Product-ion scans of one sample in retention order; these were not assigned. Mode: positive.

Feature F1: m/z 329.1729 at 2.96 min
MAJOR (> 40 %) | 329.1719
MODERATE (10–40 %) | 327.1422
MINOR (≤ 10 %) | 111.0421; 127.0370; 147.0462; 163.0741; 166.0946; 177.0795; 181.1013; 182.0614; 188.1157; 195.0353; 199.1454; 201.1276; 204.9533; 211.1288; 220.0258; 221.0129; 235.0680; 239.1286; 243.2457; 251.0805; 251.1120; 255.1175; 258.0505; 259.1035; 268.0634; 269.1534; 272.2039; 273.1117; 287.1189; 288.1337; 293.1714; 309.1803; 313.1668; 327.2913

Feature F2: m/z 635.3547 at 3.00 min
MAJOR (> 40 %) | 327.1421; 328.1425; 329.1708
MODERATE (10–40 %) | 223.0927; 330.1748; 589.2333; 633.2188
MINOR (≤ 10 %) | 121.0656; 133.0972; 137.0991; 139.0378; 163.9701; 179.1115; 233.1193; 267.1552; 280.1291; 303.1559; 305.1413; 310.2138; 333.0822; 337.1626; 345.1582; 355.2228; 371.1867; 384.1591; 403.1745; 404.1833; 419.1971; 465.1897; 484.7029; 501.2070; 515.2020; 595.2250; 597.2175; 632.2785; 633.1210

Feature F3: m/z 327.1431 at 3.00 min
MAJOR (> 40 %) | 327.1423
MINOR (≤ 10 %) | 84.1095; 95.0838; 121.9717; 125.1062; 140.9617; 143.0917; 145.0986; 149.1007; 152.9086; 171.0951; 194.0995; 195.1410; 202.0687; 207.0976; 208.1210; 209.0702; 211.0587; 213.0719; 223.0933; 224.0998; 227.1172; 230.0963; 235.1175; 247.1264; 249.1406; 268.1189; 269.1525; 278.0944; 285.2829; 286.9492; 287.1236; 289.1764; 309.0475; 309.1722; 325.1917

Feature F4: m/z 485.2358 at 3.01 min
MAJOR (> 40 %) | 485.2338
MODERATE (10–40 %) | 483.1724
MINOR (≤ 10 %) | 103.0375; 119.0927; 121.0634; 149.0955; 151.0789; 163.0767; 166.1357; 167.1043; 169.0757; 179.1034; 212.0835; 222.9879; 244.1685; 251.0711; 265.9723; 266.1963; 270.1138; 272.1719; 280.0927; 283.1353; 303.1189; 306.8959; 339.1805; 344.2023; 353.1849; 355.1551; 361.0266; 381.6664; 382.1603; 386.1509; 408.6529; 424.1831; 451.2161; 483.2416

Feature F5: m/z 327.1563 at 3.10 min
MAJOR (> 40 %) | 227.0701; 327.1554
MODERATE (10–40 %) | 155.1032; 228.0688; 247.1304; 271.1288; 325.1092; 325.1553; 325.2270
MINOR (≤ 10 %) | 111.0807; 138.0562; 151.1492; 157.0588; 159.0841; 165.1675; 167.9854; 172.9956; 180.1011; 193.1251; 199.0782; 199.1708; 209.1317; 212.0440; 222.0736; 223.0927; 223.1372; 231.1427; 250.1763; 251.0333; 266.1509; 269.1188; 291.2003; 293.2135; 298.1107; 307.1857; 307.8975

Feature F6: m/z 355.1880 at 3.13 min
MAJOR (> 40 %) | 355.1871
MODERATE (10–40 %) | 119.0831; 201.0853; 353.1837
MINOR (≤ 10 %) | 125.0973; 133.1041; 135.0768; 142.0745; 161.1027; 165.0983; 167.0811; 169.1041; 171.1133; 174.0971; 175.0197; 182.0158; 187.1506; 188.8233; 197.0333; 205.1015; 213.0352; 217.0946; 229.1605; 245.1647; 247.1069; 249.1227; 275.2076; 279.1308; 288.1269; 295.1249; 299.1285; 306.1560; 317.1613; 317.6613; 318.1510; 353.1175

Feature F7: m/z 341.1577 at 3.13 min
MAJOR (> 40 %) | 341.1566
MODERATE (10–40 %) | 237.1130; 240.2292; 265.1063
MINOR (≤ 10 %) | 95.0489; 107.0847; 163.1198; 171.1185; 177.0451; 182.9299; 184.1243; 187.1451; 191.1882; 193.1001; 199.1426; 211.1165; 213.0740; 218.1198; 219.0938; 227.0736; 227.9998; 228.0850; 247.1335; 249.1353; 256.1740; 263.1250; 267.0054; 280.1092; 307.1051; 307.1574; 311.1017; 317.1046; 322.1322; 322.2394; 335.1604; 339.2140

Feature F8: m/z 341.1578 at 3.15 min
MAJOR (> 40 %) | 265.1039; 341.1564
MODERATE (10–40 %) | 227.0687
MINOR (≤ 10 %) | 109.1008; 125.0039; 131.0842; 137.0957; 149.0245; 151.1076; 155.1044; 157.1062; 163.0741; 163.1072; 168.0447; 173.1003; 195.0604; 197.1169; 204.0825; 208.8152; 211.1513; 214.0736; 215.1087; 218.0699; 222.0409; 228.0765; 237.1059; 240.2300; 253.1220; 261.1470; 266.1087; 301.0836; 305.1656; 308.1629; 310.1646; 325.1866; 327.1960

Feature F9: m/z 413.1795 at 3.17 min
MAJOR (> 40 %) | 413.1780
MODERATE (10–40 %) | 411.2187
MINOR (≤ 10 %) | 93.0741; 99.0820; 125.0594; 135.0813; 149.0973; 165.0497; 179.1140; 195.1464; 196.1263; 198.1271; 202.1393; 209.1286; 209.1508; 213.0787; 220.0935; 227.0676; 240.8211; 249.0943; 252.1885; 258.1271; 281.1493; 291.1312; 300.0999; 307.1363; 309.1339; 311.0623; 323.1295; 331.1425; 333.1354; 333.1883; 335.0801; 352.2128; 374.1832; 375.1232

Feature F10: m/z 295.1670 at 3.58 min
MAJOR (> 40 %) | 295.1671
MODERATE (10–40 %) | 109.1024; 117.0719; 122.1059; 139.0473; 144.0420; 149.0940; 160.1312; 189.0178; 201.1703; 217.1424; 219.0794; 223.1636; 247.2136; 257.1724; 261.1582; 275.1189; 275.2036; 276.2018; 277.2125; 278.2429; 293.2081; 293.2426
MINOR (≤ 10 %) | 102.0903; 119.0842; 137.0247; 137.0946; 142.1222; 145.0421; 169.1017; 183.1132; 214.1729; 259.2035; 265.1229; 277.1801; 278.1478

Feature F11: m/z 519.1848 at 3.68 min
MAJOR (> 40 %) | 237.1070; 519.1831
MODERATE (10–40 %) | 155.0227; 166.0310; 166.0615; 173.0088; 225.1271; 239.1581; 255.1222; 275.2079; 301.1299; 302.1360; 319.1389; 394.1631; 417.7112; 517.2365; 517.3087
MINOR (≤ 10 %) | 127.0084; 138.0937; 140.0488; 149.0571; 160.9917; 161.0574; 185.2009; 196.1238; 213.0819; 219.0914; 266.9146; 321.2295; 354.9229; 356.1974; 434.2940; 440.2705; 459.7072; 479.2675; 502.1433

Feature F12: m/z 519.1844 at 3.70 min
MAJOR (> 40 %) | 237.1066; 517.3062; 519.1849
MODERATE (10–40 %) | 127.0034; 155.0268; 166.0302; 173.0056; 177.0874; 219.0973; 222.0764; 239.1621; 255.1232; 271.1090; 284.1006; 299.1044; 301.1341; 305.1317; 305.1697; 306.1397; 360.1799; 373.2600; 401.1119; 408.1442; 448.1519
MINOR (≤ 10 %) | 112.1185; 123.0798; 183.0214; 184.0421; 223.1514; 232.9824; 259.1355; 276.1263; 323.0974; 391.1141; 391.1653; 421.1142

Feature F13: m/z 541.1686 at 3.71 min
MAJOR (> 40 %) | 541.1659
MODERATE (10–40 %) | 133.0764; 137.1037; 146.0639; 218.1227; 266.1410; 267.0639; 289.1379; 309.2118; 321.1661; 326.2137; 327.1469; 344.0804; 349.1605; 386.1273; 407.9570; 421.1959; 435.1982; 443.2358; 457.2776; 477.2386; 479.1667; 481.1669; 491.2578; 520.2361; 538.2526
MINOR (≤ 10 %) | 163.1122; 217.1186; 235.0741; 245.1148; 284.0938; 322.1644; 357.1156; 396.0695; 441.3021; 525.3253

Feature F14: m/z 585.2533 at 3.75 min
MAJOR (> 40 %) | 585.2495
MODERATE (10–40 %) | 223.0941; 281.0996; 309.1306
MINOR (≤ 10 %) | 155.0845; 195.0606; 213.0722; 217.1098; 224.0961; 235.1207; 244.8531; 259.1451; 282.1005; 295.1112; 299.1085; 305.1784; 306.0630; 310.1427; 365.1409; 367.1446; 368.1672; 381.1482; 385.1450; 386.1413; 393.2148; 395.1730; 396.1701; 399.1518; 428.8605; 437.1915; 441.7495; 471.1780; 481.1995; 482.2118; 541.3322; 568.3145

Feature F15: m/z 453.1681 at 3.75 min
MAJOR (> 40 %) | 239.1602
MODERATE (10–40 %) | 453.1623
MINOR (≤ 10 %) | 133.1039; 145.0434; 155.0795; 155.1068; 164.9858; 197.0529; 218.0816; 227.0301; 229.7884; 240.1606; 251.0993; 258.1720; 272.1226; 277.0316; 301.1112; 310.2275; 319.1369; 327.1634; 350.1802; 369.2258; 372.1534; 379.1391; 399.1929; 412.6698; 433.2365; 437.3474

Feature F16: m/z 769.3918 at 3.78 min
MAJOR (> 40 %) | 437.1920
MODERATE (10–40 %) | 355.1880; 438.1971
MINOR (≤ 10 %) | 355.2830; 356.1877; 439.1957

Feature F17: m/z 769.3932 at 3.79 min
MAJOR (> 40 %) | 437.1930
MODERATE (10–40 %) | 355.1862; 356.1931; 438.1966
MINOR (≤ 10 %) | 439.1980

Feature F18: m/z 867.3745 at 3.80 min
MAJOR (> 40 %) | 453.1660
MODERATE (10–40 %) | 437.1882; 454.1713
MINOR (≤ 10 %) | 438.1919; 455.1684

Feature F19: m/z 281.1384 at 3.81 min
MAJOR (> 40 %) | 239.1615
MODERATE (10–40 %) | 135.0779; 240.1652; 279.1825; 279.2279
MINOR (≤ 10 %) | 101.0011; 107.0517; 125.0906; 132.9868; 133.0993; 134.9749; 139.0776; 143.0892; 149.0277; 166.1305; 168.9979; 175.0714; 176.0824; 186.0738; 192.0670; 193.0751; 193.1636; 203.1394; 209.0912; 212.0283; 222.0096; 227.0541; 233.0522; 235.2144; 249.7796; 260.1039; 261.2125; 262.1434; 269.1528; 278.9711; 279.1231

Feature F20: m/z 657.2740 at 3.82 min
MAJOR (> 40 %) | 437.1935; 438.1973; 657.2744
MODERATE (10–40 %) | 147.0807; 158.0955; 215.1348; 241.2105; 244.1435; 271.1352; 281.0989; 313.1157; 319.1243; 325.2330; 343.2132; 355.1823; 367.1310; 411.2720; 439.1989; 489.9660; 639.3504
MINOR (≤ 10 %) | 240.1699; 249.0849; 279.2238; 291.1991; 293.1212; 299.1112; 303.1244; 307.1538; 319.2381; 320.1419; 328.2370; 443.1686; 485.1670; 488.7156; 502.2586; 655.2392

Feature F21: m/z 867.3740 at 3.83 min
MAJOR (> 40 %) | 453.1664
MODERATE (10–40 %) | 437.1931; 438.1912; 454.1716; 455.1655
MINOR (≤ 10 %) | 176.9047; 191.1441; 211.1251; 230.8304; 250.1949; 255.1333; 296.1720; 301.1835; 304.1162; 311.1291; 355.1760; 363.0638; 375.2466; 387.2426; 394.2415; 399.2246; 426.2924; 434.1648; 443.7428; 449.2310; 456.1571; 457.1738; 481.2557; 486.2214; 578.2214; 579.3323; 624.7449; 643.1808; 767.8678; 854.7537; 854.9109

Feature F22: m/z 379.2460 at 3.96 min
MAJOR (> 40 %) | 379.2426
MODERATE (10–40 %) | 217.1945; 229.1416; 281.1360; 318.0834; 365.2261; 377.2274
MINOR (≤ 10 %) | 145.0673; 148.0865; 156.0400; 169.0482; 175.1487; 180.1036; 186.1390; 204.0937; 211.0785; 223.1305; 227.1061; 235.2047; 238.0986; 240.1317; 270.1595; 272.1192; 289.1706; 301.1294; 301.2216; 309.2433; 319.1421; 327.2524; 334.1664; 335.1020; 338.1658; 345.2553; 349.7371; 361.1777; 361.2302

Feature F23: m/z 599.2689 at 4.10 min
MAJOR (> 40 %) | 599.2645
MODERATE (10–40 %) | 335.2194; 409.1792
MINOR (≤ 10 %) | 123.1174; 165.1675; 181.0693; 196.0625; 209.0770; 213.0760; 224.1010; 257.0829; 259.1261; 281.0988; 299.1122; 300.1244; 309.1352; 310.1314; 320.1566; 324.1539; 337.1165; 351.2502; 355.1365; 373.2834; 381.2118; 388.2032; 393.1797; 421.2113; 446.2120; 480.2525; 499.2128; 502.3082; 528.4353; 558.0892; 559.3500; 560.7018; 572.6981

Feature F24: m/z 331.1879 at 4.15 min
MAJOR (> 40 %) | 331.1866
MODERATE (10–40 %) | 100.9992; 138.1053; 140.1407; 147.0820; 165.0524; 191.0892; 201.1249; 216.0964; 219.2206; 221.1077; 255.1342; 271.1299; 271.1632; 276.1099; 277.1626; 329.1693
MINOR (≤ 10 %) | 107.0807; 121.0634; 127.9202; 138.0516; 157.0937; 163.0182; 199.1821; 219.0792; 226.1375; 237.2119; 246.1350; 272.1799; 289.1359; 292.2396; 296.2853; 311.0872; 313.1125; 316.1025; 319.0677

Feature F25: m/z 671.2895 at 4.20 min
MAJOR (> 40 %) | 671.2881
MODERATE (10–40 %) | 281.0988; 309.1321; 395.1676
MINOR (≤ 10 %) | 127.1067; 132.9893; 148.8239; 159.1209; 196.0668; 213.0747; 223.0957; 224.0981; 281.2032; 282.1050; 299.1109; 300.1124; 355.1515; 355.2379; 361.2388; 367.1304; 385.1465; 386.1516; 471.1829; 472.1847; 481.2006; 485.1880; 491.2496; 502.2906; 540.5229; 567.2547; 572.1888; 591.0712; 594.8708; 600.2274; 614.9152; 626.8121

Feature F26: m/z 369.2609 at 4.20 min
MAJOR (> 40 %) | 295.1869; 369.2617
MODERATE (10–40 %) | 133.1041; 169.0846; 175.0015; 207.0761; 208.8815; 210.1317; 211.1254; 254.1842; 263.1884; 283.1932; 289.1808; 290.1821; 291.1782; 294.7903; 296.1908; 337.1978; 351.2449; 367.1698
MINOR (≤ 10 %) | 93.0666; 105.0800; 121.1007; 158.9628; 181.0453; 201.0263; 203.1486; 207.0990; 214.9162; 225.1511; 235.0744; 253.1760; 255.1900; 273.1022; 277.2223; 308.9603

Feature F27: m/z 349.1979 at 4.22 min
MAJOR (> 40 %) | 349.1963
MINOR (≤ 10 %) | 111.1134; 117.0718; 125.0974; 131.0888; 137.0921; 148.1230; 149.0991; 151.1017; 151.1394; 152.0780; 157.1012; 163.0742; 166.1024; 169.1611; 170.0035; 182.1126; 190.0726; 194.0943; 195.1383; 200.1073; 222.1418; 234.1201; 237.0374; 255.1685; 271.1617; 273.2007; 278.1774; 289.1787; 300.9179; 301.1493; 303.1385; 305.1726; 306.0493; 306.1503; 347.1331

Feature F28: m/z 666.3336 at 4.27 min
MAJOR (> 40 %) | 115.0905; 187.0881; 195.0591; 197.1145; 223.0951; 241.1026; 249.1448; 252.0750; 253.0555; 259.1185; 270.1761; 281.1016; 299.1101; 301.0768; 309.1332; 311.2191; 327.1421; 331.1827; 345.1767; 346.1534; 367.1370; 367.1829; 369.2622; 382.6781; 385.1413; 393.0494; 395.1654; 471.1840; 481.2001; 503.2051; 522.5225; 557.8259; 567.2365; 599.6274; 663.4890; 666.3336

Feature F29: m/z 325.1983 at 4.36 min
MAJOR (> 40 %) | 325.1967
MINOR (≤ 10 %) | 109.1008; 111.1224; 113.0584; 114.0935; 133.1024; 145.0987; 151.1110; 163.0616; 168.0861; 185.0984; 197.1202; 199.1260; 199.1738; 199.8597; 203.1369; 203.1678; 227.1624; 247.0352; 255.1528; 258.9660; 263.1917; 267.2790; 273.1088; 273.1943; 279.0859; 279.2176; 282.9079; 285.2729; 286.3193; 287.2091; 291.1947; 304.1514; 306.1854; 323.1694; 323.2450

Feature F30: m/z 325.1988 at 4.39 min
MAJOR (> 40 %) | 325.1964
MINOR (≤ 10 %) | 89.0612; 95.0915; 111.1163; 125.1307; 131.0874; 133.1086; 139.1082; 146.1072; 153.0539; 169.1216; 171.0801; 184.0433; 187.0060; 193.1471; 199.1651; 200.1213; 208.0824; 213.1515; 224.1515; 235.1749; 237.1507; 256.2792; 263.1849; 265.9918; 267.2722; 273.1874; 285.1382; 286.9660; 291.1925; 292.2055; 293.2168; 305.1794; 307.1540; 314.1733; 323.1995

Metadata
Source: Cyanobacteria
Mass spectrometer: maXis
Study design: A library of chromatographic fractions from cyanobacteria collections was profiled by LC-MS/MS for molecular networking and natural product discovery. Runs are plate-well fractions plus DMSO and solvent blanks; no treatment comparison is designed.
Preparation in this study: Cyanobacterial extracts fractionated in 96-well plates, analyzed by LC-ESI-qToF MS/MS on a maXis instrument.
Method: LC-ESI-qToF MS/MS, maXis
Dataset: Cyanobacteria
Accession: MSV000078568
